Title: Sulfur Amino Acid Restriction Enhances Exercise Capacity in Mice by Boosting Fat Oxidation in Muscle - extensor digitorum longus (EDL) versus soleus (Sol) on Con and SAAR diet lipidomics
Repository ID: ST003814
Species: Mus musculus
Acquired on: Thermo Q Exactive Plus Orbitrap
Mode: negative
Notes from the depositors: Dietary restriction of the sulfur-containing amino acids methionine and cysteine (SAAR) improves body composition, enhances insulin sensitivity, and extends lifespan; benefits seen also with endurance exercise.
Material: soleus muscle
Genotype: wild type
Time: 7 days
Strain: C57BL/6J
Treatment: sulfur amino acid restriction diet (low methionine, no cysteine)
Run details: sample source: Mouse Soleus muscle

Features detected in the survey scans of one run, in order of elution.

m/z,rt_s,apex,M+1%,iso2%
951.679,919,5.6e4,-,-
699.478,920,8.9e4,-,-
835.503,920,8.8e4,-,-
780.555,920,8.8e4,50,-
837.541,920,7.0e4,-,-
877.532,920,6.3e4,-,-
417.322,920,4.1e4,-,-
313.130,920,3.6e4,-,-
938.550,922,1.5e5,58,-
897.642,922,1.1e5,-,-
850.514,922,1.0e5,52,54
859.524,922,1.0e5,59,-
664.310,922,8.2e4,-,-
624.577,922,6.2e4,-,-
956.561,922,5.8e4,-,-
619.604,922,5.5e4,-,-
662.970,922,4.9e4,-,-
341.161,922,4.7e4,-,-
756.556,922,4.4e4,-,-
750.619,922,4.1e4,-,-
315.181,922,3.8e4,-,-
393.374,923,8.4e4,-,-
831.659,923,6.8e4,-,-
605.457,923,4.4e4,-,-
209.155,923,4.2e4,-,-
682.612,924,1.5e5,60,-
655.593,924,7.7e4,-,-
758.960,924,7.2e4,54,-
581.434,924,5.8e4,-,-
791.713,924,5.3e4,-,-
832.552,926,1.3e5,45,-
647.636,926,1.1e5,-,-
826.559,926,7.5e4,-,-
726.517,926,5.8e4,-,-
822.440,926,4.7e4,-,-
340.330,926,3.7e4,-,-
761.930,927,5.2e4,-,-
645.558,929,6.9e4,-,-
864.450,929,5.1e4,-,-
731.619,929,4.3e4,-,-
325.311,929,4.2e4,-,-
609.559,930,1.3e5,-,-
920.639,930,1.2e5,60,-
529.426,930,1.2e5,-,-
968.885,930,6.5e4,-,-
215.129,930,4.5e4,-,-
695.549,930,4.4e4,-,-
935.292,931,1.2e5,-,-
908.274,931,1.1e5,-,-
857.676,931,6.2e4,-,-
684.607,931,5.3e4,-,-
610.541,931,4.7e4,-,-
407.282,931,4.3e4,-,-
403.264,931,4.3e4,-,-
795.575,933,1.2e5,-,-
724.520,933,7.9e4,-,-
923.855,933,5.6e4,-,-
876.575,933,4.0e4,-,-
627.304,934,8.1e4,-,-
685.589,934,6.1e4,-,-
910.272,934,3.6e4,-,-
517.406,936,1.5e5,39,-
778.565,936,1.2e5,-,-
383.381,936,5.3e4,-,-
599.491,936,5.3e4,-,-
651.605,936,5.0e4,-,-
895.824,936,4.4e4,-,-
349.242,936,4.0e4,-,-
827.726,937,1.3e5,76,-
770.571,937,1.0e5,-,-
681.532,937,8.3e4,-,-
647.575,937,7.6e4,-,-
433.141,937,3.8e4,-,-
481.427,938,1.7e5,33,-
705.652,938,1.4e5,47,-
491.484,938,8.2e4,-,-
290.969,938,6.7e4,-,-
283.416,938,6.1e4,-,-
709.565,938,6.1e4,-,-
700.548,938,5.2e4,-,-
615.443,938,4.1e4,-,-
817.588,940,1.2e5,-,-
222.830,940,1.0e5,-,-
304.707,940,1.0e5,-,-
216.881,940,9.9e4,-,-
306.704,940,7.4e4,-,-
752.532,940,7.2e4,-,-
302.710,940,6.9e4,-,-
357.156,940,6.7e4,-,-
483.133,940,6.5e4,-,-
269.103,940,5.6e4,-,-
403.197,940,5.5e4,-,-
299.866,940,5.2e4,-,-
383.168,940,5.1e4,-,-
297.869,940,4.3e4,-,-
309.102,941,2.0e5,-,-
245.103,941,2.0e5,-,-
221.843,941,2.0e5,-,-
702.617,941,1.6e5,-,-
733.567,941,1.6e5,57,-
